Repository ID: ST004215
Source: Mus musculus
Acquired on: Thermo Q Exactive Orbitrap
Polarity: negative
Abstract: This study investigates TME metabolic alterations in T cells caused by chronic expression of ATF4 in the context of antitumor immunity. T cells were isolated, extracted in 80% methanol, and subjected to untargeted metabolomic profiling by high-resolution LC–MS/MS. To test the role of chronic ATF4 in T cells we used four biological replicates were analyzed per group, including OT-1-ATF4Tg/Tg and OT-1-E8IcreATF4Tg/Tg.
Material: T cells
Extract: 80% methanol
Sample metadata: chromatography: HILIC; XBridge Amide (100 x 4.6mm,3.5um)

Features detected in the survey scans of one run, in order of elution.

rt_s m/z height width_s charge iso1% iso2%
217 647.4674 7.4e4 7 - - -
217 219.0876 5.6e4 22 - - -
217 682.5951 5.5e4 14 - - -
217 706.6396 5.4e4 24 - - -
217 261.1344 4.8e4 19 - - -
217 112.0234 3.9e4 197 - - -
217 237.1496 3.6e4 15 - - -
217 191.1079 2.8e4 14 - - -
217 156.0016 2.6e4 14 - - -
217 299.1865 2.6e4 15 - - -
217 201.1245 2.2e4 10 - - -
219 213.1498 3.9e5 9 1 14 -
219 96.9697 1.1e5 17 - - -
219 243.1964 8.7e4 12 - - -
219 116.0753 5.3e4 109 - - -
219 267.1601 4.9e4 9 - - -
219 123.0201 2.9e4 24 - - -
219 197.0820 2.8e4 9 - - -
220 840.5833 4.2e5 9 1 51 -
220 868.6137 3.2e5 7 1 60 23
220 247.0721 3.1e5 10 2 30 -
220 866.5977 3.0e5 7 1 53 -
220 171.0664 2.1e5 9 - - -
220 864.5824 1.8e5 7 - - -
220 244.1376 1.7e5 7 - - -
220 297.1465 1.4e5 7 - - -
220 177.0921 1.3e5 10 - - -
220 193.0507 1.3e5 7 - - -
220 469.1367 9.5e4 9 - - -
220 495.1515 8.3e4 7 - - -
220 827.6010 5.5e4 7 - - -
220 255.1603 5.4e4 19 - - -
220 229.1082 3.1e4 9 - - -
222 842.5977 3.7e5 7 1 43 -
222 746.5163 3.5e5 7 1 45 -
222 774.5492 1.4e5 8 1 36 -
222 199.1340 1.3e5 22 - - -
222 772.5345 5.3e4 8 - - -
222 235.0621 4.9e4 7 - - -
222 190.0721 3.6e4 166 - - -
